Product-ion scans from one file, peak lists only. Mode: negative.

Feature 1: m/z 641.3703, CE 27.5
  87.055 50
  115.086 57
  140.071 49
  155.118 50
  165.102 72
  167.082 49
  182.129 56
  197.165 61
  200.140 107
  268.203 74
  281.198 119
  368.230 367
  577.372 1000
  641.375 57

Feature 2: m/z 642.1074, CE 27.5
  58.028 66
  74.023 121
  86.023 67
  99.055 154
  125.023 85
  128.034 482
  143.045 689
  177.018 61
  179.045 106
  210.088 130
  254.078 130
  272.089 1000
  304.061 228
  338.049 739

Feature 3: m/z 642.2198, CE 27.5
  61.987 1000

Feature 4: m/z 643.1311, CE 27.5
  65.002 11
  83.012 44
  107.012 19
  109.028 23
  123.008 19
  124.015 13
  125.023 52
  139.039 32
  143.045 12
  151.003 103
  152.970 13
  153.018 1000
  167.034 166
  272.089 17

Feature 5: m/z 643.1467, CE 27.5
  109.028 666
  123.044 28
  129.033 27
  135.044 21
  146.036 25
  147.044 266
  158.036 28
  159.044 1000
  160.047 24
  176.011 42
  241.051 30
  269.082 433
  285.041 327
  357.064 41

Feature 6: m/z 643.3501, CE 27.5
  59.012 195
  87.055 97
  96.959 542
  129.102 98
  141.017 91
  165.102 99
  200.140 174
  207.151 75
  281.201 95
  295.215 84
  368.231 208
  577.373 1000
  579.388 353
  643.352 437

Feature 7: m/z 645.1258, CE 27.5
  109.028 39
  135.044 62
  161.023 68
  179.034 57
  209.060 76
  237.055 152
  253.051 61
  265.051 102
  281.046 316
  309.041 1000
  310.046 63
  311.056 103
  317.067 39
  335.078 42

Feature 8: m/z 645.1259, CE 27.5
  109.028 34
  133.028 38
  135.044 64
  161.023 60
  179.034 64
  209.060 75
  237.056 156
  253.051 65
  265.051 100
  281.046 319
  309.041 1000
  310.047 64
  311.056 102
  335.077 43

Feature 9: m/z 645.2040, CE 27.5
  72.992 42
  93.033 13
  107.049 16
  108.020 193
  123.044 122
  152.010 349
  165.055 111
  166.978 12
  167.034 1000
  168.038 16
  179.034 33
  193.050 27
  255.051 248
  329.086 13

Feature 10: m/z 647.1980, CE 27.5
  58.005 62
  93.033 110
  96.959 100
  107.049 72
  135.044 349
  147.044 100
  149.060 77
  161.024 94
  165.055 1000
  179.034 254
  193.050 131
  245.009 265
  335.077 76
  409.149 130

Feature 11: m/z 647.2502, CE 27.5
  59.012 1000
  121.028 11
  176.048 17
  229.124 13
  245.118 48
  341.104 86

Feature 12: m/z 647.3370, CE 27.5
  87.055 82
  115.086 74
  129.102 71
  165.102 104
  182.129 87
  197.165 71
  200.140 141
  268.203 83
  281.198 159
  299.209 80
  368.231 341
  577.372 1000
  611.360 689
  647.337 78

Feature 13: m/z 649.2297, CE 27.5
  101.059 669
  124.015 238
  139.039 238
  169.065 709
  187.076 340
  192.042 276
  193.050 262
  213.055 1000
  292.074 298
  307.098 238
  315.124 394
  351.087 378
  453.157 352
  455.171 283

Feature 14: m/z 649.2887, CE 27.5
  136.076 224
  164.107 205
  199.123 187
  225.103 211
  229.098 180
  239.119 171
  241.098 421
  301.119 1000
  319.130 617
  362.188 251
  438.204 274
  456.214 508
  619.278 923
  649.288 316

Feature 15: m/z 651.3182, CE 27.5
  121.028 102
  137.023 56
  139.039 57
  146.036 477
  161.060 146
  164.047 323
  177.018 58
  178.026 86
  179.070 1000
  180.042 86
  193.050 128
  195.066 122
  371.114 73
  387.109 55

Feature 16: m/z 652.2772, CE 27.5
  61.987 1000
  146.037 12
  162.031 13
  164.048 11
  177.055 12
  179.071 25
  193.050 11
  607.389 10
  608.389 22

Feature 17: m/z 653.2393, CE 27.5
  243.077 125
  255.078 197
  265.099 120
  266.106 301
  267.114 137
  269.093 171
  270.101 110
  315.099 129
  372.136 173
  388.167 244
  432.157 428
  450.168 303
  496.209 199
  617.262 1000

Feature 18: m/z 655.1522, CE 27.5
  85.064 130
  87.007 34
  113.059 143
  115.002 71
  115.039 327
  125.023 102
  157.049 39
  175.025 132
  175.060 1000
  177.018 78
  202.998 47
  217.014 44
  343.046 113
  361.057 68

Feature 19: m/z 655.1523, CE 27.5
  93.033 13
  121.028 96
  137.023 10
  164.010 14
  164.964 12
  165.018 1000
  166.021 13
  207.029 33
  327.072 606
  328.076 12

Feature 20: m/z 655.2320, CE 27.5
  61.987 143
  77.902 130
  137.023 1000
  236.288 151
  269.066 143
  315.011 217
  465.812 193

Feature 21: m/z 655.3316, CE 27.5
  59.012 1000
  71.012 57
  89.023 53
  97.064 98
  101.023 47
  123.080 38
  125.096 715
  141.016 831
  187.097 593
  249.186 93
  255.233 40
  405.177 45
  423.187 136
  535.276 41

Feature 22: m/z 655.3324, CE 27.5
  59.012 1000
  141.016 707
  163.827 12
  172.146 13
  180.040 14
  275.064 40
  277.218 34
  359.220 34
  416.233 15
  473.300 19
  507.152 14
  535.278 36
  542.093 14
  595.293 24

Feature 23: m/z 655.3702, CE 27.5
  59.012 33
  69.033 21
  71.012 24
  95.049 340
  97.064 887
  101.023 38
  115.075 72
  159.065 310
  235.082 23
  253.094 23
  277.217 337
  377.146 47
  395.157 50
  655.370 1000

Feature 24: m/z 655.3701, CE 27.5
  59.012 1000
  71.012 43
  89.023 60
  97.064 92
  101.023 47
  123.080 39
  125.096 745
  141.016 756
  187.097 619
  249.186 124
  405.179 46
  423.187 157
  535.273 36
  655.370 831

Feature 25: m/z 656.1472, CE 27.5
  61.987 582
  107.013 14
  151.003 19
  227.034 265
  229.051 17
  255.030 528
  256.037 32
  257.046 15
  283.024 17
  284.033 853
  285.040 176
  413.088 14
  593.152 1000
  594.153 49

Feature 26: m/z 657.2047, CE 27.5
  71.012 28
  89.023 13
  108.020 17
  109.028 603
  153.018 1000
  154.022 18
  179.070 15
  307.141 15
  315.072 14
  333.098 98
  495.151 148
  512.198 18
  513.201 27
  657.202 29

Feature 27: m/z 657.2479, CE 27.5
  125.107 119
  151.040 156
  162.032 177
  167.034 214
  176.010 126
  178.026 1000
  180.042 144
  193.050 865
  195.066 215
  341.103 204
  387.109 311
  403.657 116
  425.197 236
  621.273 377

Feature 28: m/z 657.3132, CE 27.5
  59.012 231
  71.012 187
  83.012 44
  85.028 83
  89.023 145
  101.023 227
  113.023 101
  119.034 50
  161.045 80
  221.066 34
  297.185 40
  299.201 79
  317.212 91
  657.313 1000

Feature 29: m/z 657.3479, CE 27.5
  59.012 1000
  107.884 11
  141.016 755
  275.063 19
  279.232 38
  337.078 11
  361.231 24
  537.292 26
  616.530 11

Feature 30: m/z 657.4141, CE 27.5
  92.026 10
  106.041 32
  119.049 60
  121.028 37
  133.065 30
  273.223 1000
  274.226 27
  317.212 769
  318.216 26
  657.414 196

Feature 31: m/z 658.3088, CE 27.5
  59.012 17
  61.987 1000
  117.033 14
  119.049 21
  145.029 59
  146.032 13
  163.040 15
  415.249 39
  416.253 100
  597.324 12
  598.326 23

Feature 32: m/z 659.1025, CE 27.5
  78.958 1000
  96.968 687
  150.979 102
  151.002 45
  178.998 20
  192.990 77
  211.001 321
  255.030 45
  271.025 99
  300.028 199
  301.035 141
  362.991 164
  447.093 182
  659.103 313

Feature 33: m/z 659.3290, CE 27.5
  71.012 24
  73.028 178
  83.049 62
  85.028 37
  93.033 428
  99.007 68
  99.044 50
  111.044 200
  129.018 28
  137.023 143
  143.034 35
  155.034 103
  173.045 1000
  415.249 36

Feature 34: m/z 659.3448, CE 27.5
  80.964 391
  87.055 30
  115.086 35
  155.118 34
  165.102 32
  174.016 28
  182.129 32
  197.166 36
  200.140 55
  268.204 43
  281.199 44
  368.231 93
  577.372 33
  659.345 1000

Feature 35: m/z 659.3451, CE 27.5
  80.964 362
  87.055 33
  115.086 38
  129.102 33
  165.102 43
  182.129 37
  184.108 34
  197.165 37
  200.140 59
  268.204 43
  281.199 66
  368.231 124
  577.374 73
  659.345 1000

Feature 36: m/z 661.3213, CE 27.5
  59.012 167
  61.987 121
  71.012 141
  78.958 321
  89.023 130
  119.049 182
  145.028 248
  227.201 431
  325.700 145
  350.674 124
  397.135 901
  415.145 223
  585.602 135
  661.322 1000

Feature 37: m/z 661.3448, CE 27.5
  59.012 509
  71.012 384
  87.007 81
  89.023 494
  101.023 218
  113.023 216
  119.034 208
  143.034 71
  161.045 79
  179.055 204
  277.217 1000
  323.099 265
  341.109 535
  601.323 158

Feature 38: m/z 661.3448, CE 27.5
  59.012 719
  71.012 405
  85.028 72
  87.007 85
  89.023 475
  101.023 215
  113.023 198
  119.034 220
  161.045 67
  179.055 182
  277.217 1000
  323.099 226
  341.109 516
  601.321 145

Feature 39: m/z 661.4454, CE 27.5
  92.025 10
  106.041 40
  119.049 14
  121.028 66
  275.238 1000
  276.241 42
  319.228 574
  320.231 25
  661.445 160

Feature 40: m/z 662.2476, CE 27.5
  61.987 613
  242.070 92
  255.077 171
  265.098 101
  266.106 290
  269.093 252
  270.101 110
  284.117 169
  314.091 101
  372.136 193
  387.159 165
  449.159 182
  478.199 484
  599.252 1000

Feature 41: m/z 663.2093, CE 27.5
  109.028 100
  123.007 59
  124.015 47
  125.023 187
  137.023 246
  138.031 297
  139.039 73
  164.011 113
  165.018 343
  177.019 60
  179.035 66
  219.066 51
  221.045 98
  663.209 1000

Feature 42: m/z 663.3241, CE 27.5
  59.012 197
  71.012 127
  87.007 37
  89.023 128
  101.023 113
  113.023 60
  119.034 45
  167.107 174
  195.102 41
  235.083 45
  247.170 80
  265.181 1000
  397.135 305
  415.146 292

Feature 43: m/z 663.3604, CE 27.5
  59.012 847
  71.012 355
  89.023 451
  101.023 184
  113.023 161
  119.034 192
  122.036 89
  161.045 107
  179.055 147
  245.119 153
  279.233 1000
  323.098 169
  341.108 666
  603.342 144

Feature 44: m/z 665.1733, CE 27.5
  59.012 101
  73.028 124
  125.023 538
  137.023 200
  138.031 801
  139.039 706
  153.055 815
  165.018 140
  167.034 142
  219.066 109
  283.082 295
  305.067 777
  315.109 1000
  359.099 160

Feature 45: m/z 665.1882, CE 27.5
  109.028 63
  125.023 419
  135.044 332
  137.023 168
  139.039 114
  164.010 45
  165.018 138
  167.034 138
  179.034 340
  219.066 112
  221.045 81
  305.067 1000
  343.083 69
  485.146 167

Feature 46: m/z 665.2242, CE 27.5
  93.033 38
  106.041 127
  107.049 217
  108.020 13
  121.028 29
  213.092 371
  257.082 1000
  258.085 21

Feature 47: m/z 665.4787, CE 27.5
  92.025 11
  106.041 57
  108.020 15
  119.049 84
  121.028 101
  133.065 21
  275.238 899
  301.254 992
  302.259 18
  319.082 17
  319.228 827
  320.232 21
  345.244 1000
  346.250 13

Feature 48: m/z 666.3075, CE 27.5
  74.023 36
  99.055 37
  128.034 117
  139.992 37
  143.045 165
  153.001 135
  154.008 348
  167.016 34
  254.078 64
  272.089 259
  306.076 35
  349.221 1000
  393.211 688
  666.308 267

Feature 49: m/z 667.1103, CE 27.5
  96.959 83
  109.028 56
  145.028 41
  146.036 31
  147.044 94
  209.060 72
  237.056 140
  253.051 83
  265.051 93
  267.066 35
  281.046 287
  309.041 1000
  310.048 250
  311.056 97

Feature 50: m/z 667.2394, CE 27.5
  61.987 526
  149.023 129
  150.031 263
  162.031 216
  163.039 166
  165.055 95
  176.011 89
  180.042 567
  194.021 156
  195.066 1000
  209.045 422
  472.173 227
  473.182 359
  623.323 191

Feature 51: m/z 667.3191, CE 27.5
  59.012 1000
  71.012 42
  101.023 30
  269.192 26
  271.207 62
  287.201 40
  315.197 193
  333.207 724
  429.248 41
  471.260 68
  489.270 28
  513.270 117
  531.282 55
  549.290 27

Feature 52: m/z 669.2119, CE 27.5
  59.012 353
  61.987 1000
  121.029 280
  150.031 289
  152.011 255
  162.031 303
  177.018 353
  178.027 583
  179.034 296
  180.042 522
  183.066 499
  192.042 422
  193.050 827
  195.066 871

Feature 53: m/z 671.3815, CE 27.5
  87.055 60
  97.064 58
  115.086 58
  129.103 65
  165.102 71
  182.129 73
  197.165 67
  200.140 116
  268.204 68
  281.198 133
  299.210 61
  368.231 269
  577.372 1000
  611.360 476

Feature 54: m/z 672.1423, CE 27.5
  107.013 28
  151.003 115
  163.003 23
  178.998 59
  227.035 28
  243.030 93
  254.022 25
  255.030 242
  271.025 524
  272.031 42
  300.027 982
  301.035 359
  609.146 1000
  610.151 66

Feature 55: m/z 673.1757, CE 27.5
  113.023 26
  117.033 24
  118.041 24
  119.049 539
  120.052 11
  121.028 34
  123.044 12
  163.039 165
  185.021 1000
  186.024 16
  203.032 54
  299.056 14
  347.075 162
  673.175 74

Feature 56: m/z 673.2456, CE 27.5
  61.987 364
  151.039 511
  152.010 391
  162.031 378
  167.034 621
  178.026 788
  179.034 694
  180.042 655
  193.050 1000
  194.058 530
  195.066 1000
  373.130 346
  387.108 738
  637.266 950

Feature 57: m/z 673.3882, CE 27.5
  106.041 31
  119.049 67
  121.028 58
  133.065 35
  273.223 1000
  274.226 33
  317.212 943
  318.214 23
  673.389 11

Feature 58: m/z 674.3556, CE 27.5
  61.987 1000
  200.140 13
  368.231 28
  577.372 91
  578.375 22
  580.381 11
  611.360 58

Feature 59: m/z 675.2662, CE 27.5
  59.012 21
  99.080 22
  121.065 32
  179.143 1000
  223.134 246
  267.124 560
  333.207 26

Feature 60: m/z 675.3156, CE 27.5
  59.012 228
  61.987 852
  78.958 171
  113.060 285
  118.847 171
  152.996 178
  281.176 504
  285.207 238
  517.268 531
  518.220 200
  619.139 194
  621.334 559
  639.341 327
  675.315 1000

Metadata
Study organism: Ginkgo biloba
MS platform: Q Exactive
Dataset: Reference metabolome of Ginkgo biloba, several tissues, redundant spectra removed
